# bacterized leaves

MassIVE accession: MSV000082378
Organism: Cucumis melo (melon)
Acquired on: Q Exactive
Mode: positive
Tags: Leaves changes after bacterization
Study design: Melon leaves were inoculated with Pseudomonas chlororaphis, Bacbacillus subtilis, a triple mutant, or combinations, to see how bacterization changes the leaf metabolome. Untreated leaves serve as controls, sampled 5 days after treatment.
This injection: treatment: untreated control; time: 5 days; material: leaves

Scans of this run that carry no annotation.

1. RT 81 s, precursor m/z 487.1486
98.975 9
116.986 3
163.038 4
170.996 2
219.018 14
237.028 13
261.079 9
267.091 4
279.090 28
285.101 4
297.101 30
303.090 12
315.113 3
321.101 12
355.735 2
423.137 3
441.143 100
487.148 11

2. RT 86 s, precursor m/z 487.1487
98.975 6
116.986 4
134.996 1
143.002 1
158.996 2
219.018 19
237.028 14
249.080 1
260.021 2
261.080 14
267.090 2
279.090 33
285.101 2
297.100 27
303.090 7
315.112 4
321.101 12
339.110 2
381.121 1
423.135 4
441.143 100
459.156 2
487.147 6

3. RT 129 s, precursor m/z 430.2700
97.029 5
110.904 4
117.091 54
175.133 16
184.042 5
191.066 4
251.186 100

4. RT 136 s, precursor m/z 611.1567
85.028 10
207.064 13
208.070 12
299.055 77
325.069 7
329.065 100
351.205 5
353.066 48
383.075 28
413.086 26
431.098 10
449.109 11

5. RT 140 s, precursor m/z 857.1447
225.938 5
335.958 5
367.012 8
385.024 86
397.022 7
403.033 100
409.024 25
415.036 19
421.043 10
427.034 26
433.040 6
445.042 6
469.044 6
484.400 5
487.065 5
691.108 7
709.110 10
811.138 22
829.149 7

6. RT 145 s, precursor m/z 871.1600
324.842 6
385.023 74
397.023 6
403.035 100
409.022 34
415.033 27
427.036 22
479.822 5
487.057 20
705.113 7
723.119 9
825.151 20

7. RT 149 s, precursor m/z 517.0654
345.029 2
351.018 8
355.047 2
359.043 2
369.029 59
373.055 1
381.028 10
387.039 100
393.027 1
399.039 27
405.052 15
411.039 14
417.050 8
429.050 11
435.042 1
471.061 7
489.072 9

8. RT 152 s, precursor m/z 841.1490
91.910 4
237.007 4
255.019 3
350.879 3
351.022 3
355.048 4
369.028 73
381.027 14
387.039 100
393.029 37
399.037 22
405.047 15
411.038 26
429.053 4
453.051 7
471.053 3
523.498 3
630.166 4
657.085 7
675.103 6
774.726 4
795.145 24

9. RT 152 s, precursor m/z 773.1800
81.034 3
109.944 3
135.044 3
145.029 4
163.039 100
283.060 5
287.056 4
299.026 3
299.055 27
311.054 4
313.071 13
325.070 4
329.066 53
339.087 3
353.068 21
377.062 3
383.075 4
395.076 4
413.086 3
431.099 4
449.109 12
484.920 3

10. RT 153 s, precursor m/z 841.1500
84.987 4
91.082 4
255.020 7
295.140 6
343.818 5
351.018 7
369.029 63
381.029 7
387.040 100
393.028 25
399.039 19
405.047 7
411.038 25
589.279 6
775.435 6
795.140 11

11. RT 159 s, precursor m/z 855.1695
81.890 5
147.174 5
166.151 5
183.077 6
256.315 5
267.728 6
369.028 61
381.028 7
387.040 100
393.030 29
399.041 24
405.048 7
411.042 25
423.877 6
453.049 9
689.116 6
707.132 9
809.159 32

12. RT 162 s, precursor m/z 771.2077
81.034 3
117.033 3
145.028 25
177.055 100
182.082 1
194.081 4
212.092 3
271.060 3
283.060 25
295.061 3
301.119 1
309.075 2
313.070 34
321.097 5
323.093 3
337.071 15
339.106 3
349.071 3
361.071 2
367.082 8
371.125 3
373.140 2
379.080 6
397.091 6
415.102 9
433.113 7

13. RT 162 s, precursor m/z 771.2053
108.080 1
117.033 4
136.076 2
145.029 22
177.055 100
182.081 2
194.082 5
212.092 4
271.060 2
275.939 1
283.060 21
309.076 2
313.070 32
321.097 6
323.091 2
337.070 16
339.103 2
349.070 2
361.068 1
367.080 8
371.124 2
373.141 2
379.081 5
397.091 7
415.103 9
433.114 9
599.120 1

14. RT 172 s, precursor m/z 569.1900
144.911 2
203.052 3
245.079 16
347.096 100
387.939 3
444.735 2
569.182 39

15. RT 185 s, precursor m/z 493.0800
109.028 2
179.008 4
179.066 2
195.767 2
196.974 13
243.084 10
255.016 34
261.093 8
272.983 22
350.721 3
417.069 25
489.207 3
493.077 100

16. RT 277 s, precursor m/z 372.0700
98.984 100
174.993 39
187.039 5
251.000 28
311.300 3
316.992 3
327.009 12

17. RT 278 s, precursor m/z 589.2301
105.997 3
184.073 12
254.932 2
262.311 2
301.234 3
390.295 3
456.178 3
471.202 15
484.171 4
502.185 16
513.215 16
515.192 10
539.192 14
571.219 55
589.229 100

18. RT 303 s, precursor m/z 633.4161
81.070 27
93.070 48
95.049 67
95.086 33
105.070 48
107.086 54
109.065 34
109.101 30
119.085 66
121.101 66
123.081 43
125.060 39
131.086 27
133.101 42
143.086 29
145.101 69
151.075 59
157.101 46
159.117 49
163.112 90
165.091 61
167.107 44
181.122 100
203.143 28
207.138 39
221.154 77
286.193 36
633.420 57

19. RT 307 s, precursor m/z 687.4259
95.086 5
215.104 4
247.130 4
249.102 3
269.152 5
276.269 4
302.181 4
365.173 18
439.676 3
449.267 5
475.282 6
491.278 13
546.523 4
553.248 5
575.497 6
595.253 26
623.276 4
627.280 4
669.429 4
687.423 100

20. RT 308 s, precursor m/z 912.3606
165.051 2
173.988 2
175.175 2
288.060 2
328.824 2
396.766 2
413.493 2
459.219 32
461.232 2
462.812 3
519.237 17
546.267 3
547.271 30
547.575 2
574.256 8
579.240 3
591.260 3
606.284 100
607.292 51
630.004 2

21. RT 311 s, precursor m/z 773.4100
184.073 31
234.169 4
398.956 4
423.650 4
465.208 19
704.785 5
773.410 100

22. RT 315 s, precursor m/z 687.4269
81.070 4
95.086 4
178.050 17
202.096 4
311.137 7
344.178 4
372.171 20
383.220 7
384.173 14
412.168 22
414.182 3
430.176 4
440.104 4
440.161 78
458.172 100
472.185 4
490.195 7
491.278 13
561.250 4
563.228 4
575.502 9
587.230 7
595.250 8
605.237 12
623.251 29
637.265 12
655.271 4
687.430 67

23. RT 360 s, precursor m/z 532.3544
263.047 18
272.102 4
319.110 35
375.172 100
431.235 35
487.297 24
502.896 5
532.354 9

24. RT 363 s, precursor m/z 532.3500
263.047 25
293.360 7
319.108 44
319.147 24
375.171 100
375.210 40
431.232 38
431.279 14
487.290 17
532.353 32

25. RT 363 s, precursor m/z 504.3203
85.876 2
108.116 2
263.047 23
319.109 48
319.142 2
338.420 2
375.172 100
431.234 42
487.295 27

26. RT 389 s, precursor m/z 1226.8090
83.049 1
111.044 1
125.060 2
153.054 3
163.112 5
181.050 11
191.107 7
195.138 2
203.141 2
209.118 45
219.101 3
219.174 24
237.112 100
259.169 2
260.173 2
265.180 3
293.175 39
819.466 2

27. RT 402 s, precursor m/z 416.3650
95.086 1
107.049 1
122.073 3
123.080 3
135.080 2
138.067 1
150.068 21
151.075 100
152.083 9
163.075 1
163.112 1
164.083 4
173.096 1
177.091 5
178.095 1
191.107 27
192.110 1
205.122 2
206.127 1
373.310 1
416.365 66

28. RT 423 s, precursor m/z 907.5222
75.090 3
97.998 3
98.937 3
150.920 3
278.712 3
441.193 4
495.164 13
496.170 23
540.190 3
541.208 12
544.507 3
569.204 100
597.198 21
628.218 23
629.221 51
650.712 3
857.615 3

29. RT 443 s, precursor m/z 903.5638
76.008 4
183.938 4
235.250 4
338.884 4
349.820 6
370.792 5
456.023 4
463.211 4
464.220 8
565.246 100
595.254 7
607.264 5
624.258 62
625.267 55
903.560 36

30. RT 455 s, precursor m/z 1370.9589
239.837 1
258.221 1
291.334 1
327.078 7
349.736 1
383.141 19
439.204 46
442.301 1
482.547 1
495.266 100
551.329 49
573.790 1
607.391 43
663.455 61
708.517 5
945.109 2
1137.302 2

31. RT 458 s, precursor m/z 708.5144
93.070 1
95.086 2
117.157 1
134.982 9
305.156 2
319.869 1
327.077 11
383.141 33
439.203 53
495.266 100
551.329 59
596.475 10
607.392 51
663.455 37
